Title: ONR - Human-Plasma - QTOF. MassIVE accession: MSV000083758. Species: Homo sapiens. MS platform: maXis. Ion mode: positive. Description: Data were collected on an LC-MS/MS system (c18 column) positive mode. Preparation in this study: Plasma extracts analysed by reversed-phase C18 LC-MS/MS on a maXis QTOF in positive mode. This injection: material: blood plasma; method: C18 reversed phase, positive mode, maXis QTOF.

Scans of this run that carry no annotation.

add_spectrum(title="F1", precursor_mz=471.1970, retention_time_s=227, mzs=[108.0476,156.0114,156.0761,218.0214,353.0927,435.2207,471.1967], intensities=[0.02,0.02,0.07,0.02,0.08,0.07,1.00])

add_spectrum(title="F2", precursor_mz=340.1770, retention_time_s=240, mzs=[340.1795], intensities=[1.00])

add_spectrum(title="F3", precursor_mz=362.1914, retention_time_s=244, mzs=[164.0699,359.1825,362.1902], intensities=[0.34,0.34,1.00])

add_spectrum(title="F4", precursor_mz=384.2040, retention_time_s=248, mzs=[313.1940,384.2043], intensities=[0.09,1.00])

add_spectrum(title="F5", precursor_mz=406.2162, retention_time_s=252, mzs=[89.0597,133.0856,159.0948,225.1055,246.1850,404.2030,406.2155], intensities=[0.09,0.06,0.07,0.07,0.24,0.07,1.00])

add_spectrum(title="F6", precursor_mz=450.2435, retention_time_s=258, mzs=[89.0585,133.0852,166.0852,177.1110,434.2507,447.2358,447.7345,450.2421], intensities=[0.06,0.02,0.03,0.03,0.02,0.07,0.03,1.00])

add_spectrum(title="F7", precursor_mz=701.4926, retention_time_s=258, mzs=[644.0099,701.4921], intensities=[0.17,1.00])

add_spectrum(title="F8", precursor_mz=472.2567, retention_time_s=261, mzs=[89.0604,133.0857,144.0764,196.0838,233.0723,290.2096,469.2462,469.7479,470.2487,472.2564], intensities=[0.05,0.04,0.01,0.02,0.01,0.04,0.04,0.03,0.01,1.00])

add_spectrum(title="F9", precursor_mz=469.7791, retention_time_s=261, mzs=[133.0865,452.2613], intensities=[1.00,0.54])

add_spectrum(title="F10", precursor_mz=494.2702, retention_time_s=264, mzs=[491.1584,491.2620,492.1649,492.2930,494.2692], intensities=[0.07,0.04,0.03,0.12,1.00])

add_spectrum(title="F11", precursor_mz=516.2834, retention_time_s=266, mzs=[89.0593,133.0861,177.1096,333.0624,355.0424,513.7734,514.2589,516.2820], intensities=[0.04,0.03,0.03,0.03,0.01,0.02,0.01,1.00])

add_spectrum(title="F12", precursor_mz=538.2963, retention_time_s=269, mzs=[535.3074,535.7794,536.3064,538.2957], intensities=[0.02,0.02,0.02,1.00])

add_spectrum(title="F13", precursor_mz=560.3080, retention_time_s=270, mzs=[133.0830,144.0757,177.1118,557.3141,558.3521,560.3084], intensities=[0.02,0.01,0.02,0.02,0.01,1.00])

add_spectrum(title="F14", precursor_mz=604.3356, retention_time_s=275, mzs=[133.0864,144.0765,604.3341], intensities=[0.03,0.03,1.00])

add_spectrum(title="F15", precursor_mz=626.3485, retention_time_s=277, mzs=[393.9755,456.9907,477.9892,478.9943,541.0073,559.0219,622.0281,623.0319,624.0349,626.3491], intensities=[0.02,0.02,0.03,0.04,0.11,0.02,0.04,1.00,0.23,0.17])

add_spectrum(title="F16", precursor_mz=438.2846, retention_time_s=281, mzs=[247.1332,272.2025,274.2148,275.2179,292.2284,436.2699,438.2844], intensities=[0.06,0.07,0.99,0.28,0.14,0.11,1.00])

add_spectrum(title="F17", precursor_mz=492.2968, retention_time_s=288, mzs=[346.2394,347.2421,364.2540,474.2767,492.2969], intensities=[0.10,0.06,0.11,0.07,1.00])

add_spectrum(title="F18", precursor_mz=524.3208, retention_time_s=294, mzs=[360.2557,361.2583,378.2653,379.2711,492.2952,506.3068,524.3228], intensities=[0.30,0.12,0.04,0.04,0.07,0.05,1.00])

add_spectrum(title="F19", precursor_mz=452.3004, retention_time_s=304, mzs=[142.9394,287.2215,288.2321,289.2383,306.2455,450.2878,452.2991], intensities=[0.04,0.04,0.36,0.15,0.11,0.07,1.00])

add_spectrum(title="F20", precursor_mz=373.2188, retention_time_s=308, mzs=[212.9174,249.4682,279.4774,288.4826,297.4855,313.1985,318.5016,373.2190], intensities=[0.05,0.05,0.08,0.05,0.06,0.09,0.05,1.00])

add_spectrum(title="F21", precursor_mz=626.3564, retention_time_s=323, mzs=[331.9562,393.9720,476.9959,477.9863,478.9892,541.0053,542.0062,559.0167,622.0303,623.0318,624.0330], intensities=[0.02,0.04,0.03,0.02,0.05,0.10,0.02,0.04,0.03,1.00,0.26])

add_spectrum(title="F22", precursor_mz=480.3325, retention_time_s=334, mzs=[142.9361,316.2636,317.2621,318.2669,335.2813,480.3322], intensities=[0.07,0.82,0.14,0.04,0.04,1.00])

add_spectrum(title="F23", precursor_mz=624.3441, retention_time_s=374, mzs=[393.9704,455.9889,475.9932,477.9890,540.0059,558.0181,622.0287], intensities=[0.02,0.02,0.03,0.05,0.12,0.04,1.00])

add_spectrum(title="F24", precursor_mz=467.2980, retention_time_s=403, mzs=[194.9354,465.2281,465.2804,467.2979], intensities=[0.05,0.03,0.12,1.00])

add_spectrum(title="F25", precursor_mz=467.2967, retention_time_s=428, mzs=[465.2853,467.3001], intensities=[0.09,1.00])

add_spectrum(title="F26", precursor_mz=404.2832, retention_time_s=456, mzs=[140.0373,141.0380,142.0337,283.2648,345.1957,345.2381,346.2444], intensities=[1.00,0.12,0.05,0.09,0.06,0.38,0.10])

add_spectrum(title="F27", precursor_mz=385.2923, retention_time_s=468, mzs=[297.2720,324.3237,325.3195,339.2225,355.2200,357.2318,373.2247,385.2909], intensities=[0.05,0.29,0.05,0.14,0.06,0.05,0.05,1.00])

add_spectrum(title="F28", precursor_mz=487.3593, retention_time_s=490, mzs=[263.0466,264.0480,319.1101,320.1146,375.1703,376.1731,431.2379,432.2406,487.3583], intensities=[0.18,0.02,0.32,0.06,0.46,0.16,0.06,0.02,1.00])

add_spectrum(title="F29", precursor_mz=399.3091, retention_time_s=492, mzs=[121.0623,175.0135,311.2969,331.2163,343.2231,344.2255,399.3085], intensities=[0.05,0.04,0.12,0.04,0.22,0.04,1.00])

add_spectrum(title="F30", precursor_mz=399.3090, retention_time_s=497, mzs=[311.2925,312.2999,399.3084], intensities=[1.00,0.12,0.64])
